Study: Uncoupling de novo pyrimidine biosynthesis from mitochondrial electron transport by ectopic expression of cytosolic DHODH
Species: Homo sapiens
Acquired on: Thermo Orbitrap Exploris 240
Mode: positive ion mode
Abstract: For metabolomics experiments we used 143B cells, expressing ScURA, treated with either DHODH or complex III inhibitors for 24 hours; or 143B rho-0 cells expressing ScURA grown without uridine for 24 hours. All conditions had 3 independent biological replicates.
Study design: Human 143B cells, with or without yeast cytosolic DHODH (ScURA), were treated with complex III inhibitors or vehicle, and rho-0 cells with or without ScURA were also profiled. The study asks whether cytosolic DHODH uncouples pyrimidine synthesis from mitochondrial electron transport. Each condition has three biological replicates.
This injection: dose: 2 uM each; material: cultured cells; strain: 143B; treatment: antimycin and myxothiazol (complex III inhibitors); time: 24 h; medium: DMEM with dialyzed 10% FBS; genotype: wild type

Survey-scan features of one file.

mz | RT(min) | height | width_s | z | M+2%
251.185 | 2.36 | 1.1e5 | 44 | - | -
703.575 | 2.36 | 9.9e4 | 10 | 1 | -
262.144 | 2.36 | 9.1e4 | 11 | - | -
202.180 | 2.38 | 9.8e5 | 5 | 1 | -
295.165 | 2.38 | 4.3e5 | 4 | - | -
330.202 | 2.38 | 4.1e5 | 4 | 1 | -
162.058 | 2.38 | 3.5e5 | 3 | - | -
283.122 | 2.38 | 2.8e5 | 4 | - | -
96.044 | 2.38 | 2.8e5 | 6 | - | -
332.331 | 2.38 | 2.7e5 | 9 | 1 | -
261.121 | 2.38 | 2.7e5 | 16 | - | -
284.197 | 2.38 | 2.7e5 | 7 | - | -
206.139 | 2.38 | 2.4e5 | 4 | - | -
324.084 | 2.38 | 2.3e5 | 4 | - | -
313.176 | 2.38 | 1.7e5 | 17 | - | -
300.192 | 2.38 | 1.6e5 | 4 | - | -
364.187 | 2.38 | 1.5e5 | 4 | - | -
198.149 | 2.38 | 1.3e5 | 6 | - | -
86.096 | 2.38 | 1.2e5 | 5 | - | -
156.138 | 2.38 | 1.2e5 | 7 | - | -
187.144 | 2.38 | 1.1e5 | 4 | - | -
399.213 | 2.38 | 1.1e5 | 3 | - | -
193.134 | 2.38 | 9.8e4 | 12 | - | -
227.175 | 2.38 | 9.5e4 | 8 | - | -
182.117 | 2.38 | 9.4e4 | 5 | - | -
240.171 | 2.38 | 8.7e4 | 9 | - | -
127.087 | 2.38 | 8.5e4 | 6 | - | -
152.107 | 2.38 | 8.4e4 | 8 | - | -
254.139 | 2.38 | 8.2e4 | 4 | - | -
214.253 | 2.38 | 7.8e4 | 15 | - | -
190.053 | 2.38 | 7.8e4 | 5 | - | -
256.166 | 2.38 | 7.6e4 | 5 | - | -
193.143 | 2.38 | 7.6e4 | 25 | - | -
176.038 | 2.39 | 1.3e6 | 3 | - | -
326.207 | 2.39 | 1.2e6 | 4 | - | -
188.128 | 2.39 | 1.1e6 | 4 | - | -
161.092 | 2.39 | 8.2e5 | 4 | - | -
223.118 | 2.39 | 7.9e5 | 5 | - | -
122.096 | 2.39 | 6.9e5 | 5 | - | -
250.128 | 2.39 | 6.6e5 | 4 | - | -
204.087 | 2.39 | 5.7e5 | 4 | - | -
316.187 | 2.39 | 5.4e5 | 3 | - | -
357.213 | 2.39 | 5.4e5 | 3 | - | -
286.176 | 2.39 | 4.7e5 | 4 | - | -
281.150 | 2.39 | 4.7e5 | 3 | - | -
204.123 | 2.39 | 4.6e5 | 5 | - | -
537.151 | 2.39 | 4.5e5 | 3 | - | -
198.112 | 2.39 | 4.2e5 | 4 | - | -
184.133 | 2.39 | 4.0e5 | 4 | - | -
294.145 | 2.39 | 3.6e5 | 4 | 1 | -
277.118 | 2.39 | 3.6e5 | 4 | - | -
221.095 | 2.39 | 3.5e5 | 3 | - | -
147.076 | 2.39 | 3.4e5 | 5 | - | -
267.134 | 2.39 | 3.4e5 | 4 | - | -
194.081 | 2.39 | 3.2e5 | 4 | - | -
299.094 | 2.39 | 3.2e5 | 4 | - | -
237.123 | 2.39 | 3.1e5 | 5 | - | -
214.107 | 2.39 | 2.9e5 | 4 | - | -
144.065 | 2.39 | 2.8e5 | 4 | - | -
253.128 | 2.39 | 2.8e5 | 3 | - | -
205.064 | 2.39 | 2.8e5 | 3 | - | -
312.192 | 2.39 | 2.7e5 | 5 | - | -
235.119 | 2.39 | 2.7e5 | 4 | - | -
509.185 | 2.39 | 2.5e5 | 5 | 1 | -
218.139 | 2.39 | 2.5e5 | 3 | - | -
120.066 | 2.39 | 2.3e5 | 4 | - | -
174.112 | 2.39 | 2.3e5 | 5 | - | -
180.065 | 2.39 | 2.2e5 | 3 | - | -
197.103 | 2.39 | 2.1e5 | 6 | - | -
414.333 | 2.39 | 2.1e5 | 4 | - | -
366.214 | 2.39 | 2.1e5 | 3 | - | -
263.139 | 2.39 | 2.1e5 | 4 | - | -
253.118 | 2.39 | 2.0e5 | 5 | - | -
228.123 | 2.39 | 2.0e5 | 4 | - | -
202.144 | 2.39 | 1.9e5 | 4 | - | -
462.190 | 2.39 | 1.9e5 | 4 | - | -
97.040 | 2.39 | 1.8e5 | 5 | - | -
412.209 | 2.39 | 1.8e5 | 4 | - | -
528.201 | 2.39 | 1.6e5 | 3 | - | -
344.181 | 2.39 | 1.5e5 | 4 | - | -
209.154 | 2.39 | 1.5e5 | 5 | - | -
154.086 | 2.39 | 1.5e5 | 4 | - | -
314.181 | 2.39 | 1.4e5 | 3 | - | -
89.071 | 2.39 | 1.4e5 | 4 | - | -
243.134 | 2.39 | 1.4e5 | 3 | - | -
126.091 | 2.39 | 1.3e5 | 4 | - | -
376.186 | 2.39 | 1.3e5 | 3 | - | -
171.102 | 2.39 | 1.3e5 | 4 | - | -
217.155 | 2.39 | 1.3e5 | 10 | - | -
116.107 | 2.39 | 1.3e5 | 5 | - | -
160.097 | 2.39 | 1.2e5 | 3 | - | -
196.097 | 2.39 | 1.1e5 | 6 | - | -
132.102 | 2.39 | 1.1e5 | 11 | - | -
212.128 | 2.39 | 1.1e5 | 4 | - | -
342.202 | 2.39 | 1.1e5 | 6 | - | -
186.112 | 2.39 | 1.1e5 | 5 | - | -
200.092 | 2.39 | 1.1e5 | 4 | - | -
142.086 | 2.39 | 1.0e5 | 6 | - | -
231.170 | 2.39 | 1.0e5 | 4 | - | -
180.102 | 2.39 | 1.0e5 | 5 | - | -
216.123 | 2.39 | 9.8e4 | 5 | - | -
153.091 | 2.39 | 9.5e4 | 4 | - | -
316.285 | 2.39 | 9.3e4 | 7 | - | -
240.123 | 2.39 | 9.2e4 | 5 | - | -
195.113 | 2.39 | 8.8e4 | 4 | - | -
152.071 | 2.39 | 8.7e4 | 3 | - | -
208.097 | 2.39 | 8.5e4 | 4 | - | -
173.128 | 2.39 | 8.2e4 | 6 | - | -
128.071 | 2.39 | 7.9e4 | 14 | - | -
83.060 | 2.39 | 7.8e4 | 68 | - | -
225.124 | 2.39 | 7.7e4 | 6 | - | -
222.112 | 2.39 | 7.6e4 | 9 | - | -
257.149 | 2.39 | 7.5e4 | 6 | - | -
232.118 | 2.39 | 7.5e4 | 6 | - | -
219.134 | 2.41 | 1.0e6 | 11 | 1 | 6
190.107 | 2.41 | 8.5e5 | 14 | - | -
263.096 | 2.41 | 4.0e5 | 5 | - | -
215.139 | 2.41 | 3.1e5 | 12 | 1 | -
316.129 | 2.41 | 2.7e5 | 6 | - | -
188.092 | 2.41 | 2.2e5 | 6 | - | -
186.076 | 2.41 | 2.0e5 | 6 | - | -
272.110 | 2.41 | 1.5e5 | 4 | - | -
140.071 | 2.41 | 1.5e5 | 6 | - | -
343.198 | 2.41 | 1.4e5 | 6 | - | -
252.109 | 2.41 | 1.2e5 | 11 | - | -
255.131 | 2.41 | 1.1e5 | 4 | - | -
245.099 | 2.41 | 1.1e5 | 4 | - | -
306.145 | 2.41 | 1.0e5 | 5 | - | -
302.150 | 2.41 | 8.6e4 | 14 | - | -
118.086 | 2.43 | 1.1e6 | 14 | 1 | -
260.160 | 2.43 | 6.3e5 | 11 | 1 | -
269.161 | 2.43 | 2.2e5 | 8 | - | -
494.082 | 2.43 | 1.8e5 | 5 | - | -
116.071 | 2.43 | 9.5e4 | 18 | - | -
246.170 | 2.43 | 8.6e4 | 7 | - | -
689.196 | 2.43 | 8.4e4 | 5 | - | -
500.090 | 2.44 | 1.3e5 | 5 | - | -
146.027 | 2.46 | 6.7e5 | 7 | - | -
139.050 | 2.46 | 5.8e5 | 7 | - | -
98.071 | 2.46 | 2.6e5 | 5 | - | -
282.142 | 2.46 | 2.0e5 | 11 | - | -
121.040 | 2.46 | 1.7e5 | 7 | - | -
209.102 | 2.46 | 1.0e5 | 7 | - | -
306.306 | 2.46 | 9.4e4 | 32 | - | -
150.055 | 2.47 | 1.0e6 | 10 | 1 | -
241.116 | 2.47 | 8.1e4 | 12 | - | -
280.129 | 2.50 | 1.2e5 | 13 | - | -
167.081 | 2.50 | 1.0e5 | 17 | - | -
128.953 | 2.52 | 1.0e5 | 18 | - | -
238.107 | 2.52 | 8.1e4 | 13 | - | -
124.043 | 2.54 | 9.9e4 | 7 | - | -
174.112 | 2.55 | 1.7e5 | 25 | - | -
156.102 | 2.57 | 1.4e5 | 11 | - | -
212.033 | 2.57 | 8.0e4 | 22 | - | -
156.981 | 2.58 | 1.6e5 | 26 | - | -
303.145 | 2.61 | 1.3e5 | 20 | - | -
194.081 | 2.61 | 1.1e5 | 5 | - | -
232.154 | 2.64 | 5.8e5 | 13 | 1 | -
190.107 | 2.66 | 6.9e5 | 6 | - | -
399.127 | 2.67 | 2.0e5 | 14 | - | -
481.211 | 2.69 | 1.7e5 | 18 | - | -
194.081 | 2.71 | 1.7e5 | 10 | 1 | -
268.127 | 2.71 | 1.6e5 | 25 | - | -
195.123 | 2.72 | 4.2e5 | 8 | - | -
377.145 | 2.72 | 3.4e5 | 15 | - | -
90.055 | 2.72 | 1.8e5 | 8 | - | -
266.113 | 2.72 | 1.1e5 | 13 | - | -
184.097 | 2.74 | 7.6e5 | 8 | - | -
304.074 | 2.74 | 1.0e5 | 29 | - | -
259.077 | 2.74 | 8.9e4 | 25 | - | -
435.177 | 2.74 | 8.5e4 | 13 | - | -
335.279 | 2.74 | 7.9e4 | 37 | - | -
167.089 | 2.75 | 9.9e4 | 5 | - | -
265.085 | 2.75 | 8.8e4 | 14 | - | -
184.097 | 2.77 | 1.2e6 | 9 | - | -
90.055 | 2.77 | 2.9e5 | 20 | - | -
505.174 | 2.77 | 2.4e5 | 19 | - | -
98.024 | 2.77 | 1.6e5 | 23 | - | -
190.107 | 2.78 | 7.5e5 | 10 | - | -
221.115 | 2.78 | 5.5e5 | 22 | - | -
475.170 | 2.78 | 2.4e5 | 24 | - | -
176.037 | 2.78 | 8.4e4 | 13 | - | -
331.002 | 2.78 | 7.6e4 | 66 | - | -
396.332 | 2.80 | 1.2e5 | 64 | - | -
217.107 | 2.80 | 1.0e5 | 42 | - | -
243.097 | 2.80 | 9.0e4 | 21 | - | -
483.192 | 2.81 | 6.5e5 | 19 | 1 | -
453.188 | 2.81 | 6.4e5 | 30 | - | -
264.082 | 2.81 | 5.7e5 | 28 | - | -
242.092 | 2.81 | 1.3e5 | 20 | - | -
305.113 | 2.81 | 9.5e4 | 9 | - | -
220.130 | 2.83 | 2.9e5 | 19 | - | -
480.232 | 2.83 | 1.3e5 | 20 | - | -
226.925 | 2.83 | 1.1e5 | 17 | - | -
499.167 | 2.83 | 9.3e4 | 13 | - | -
327.106 | 2.83 | 8.4e4 | 24 | - | -
220.163 | 2.85 | 1.1e5 | 11 | - | -
220.089 | 2.85 | 7.5e4 | 23 | - | -
244.104 | 2.86 | 1.6e5 | 23 | - | -
454.191 | 2.86 | 1.2e5 | 30 | - | -
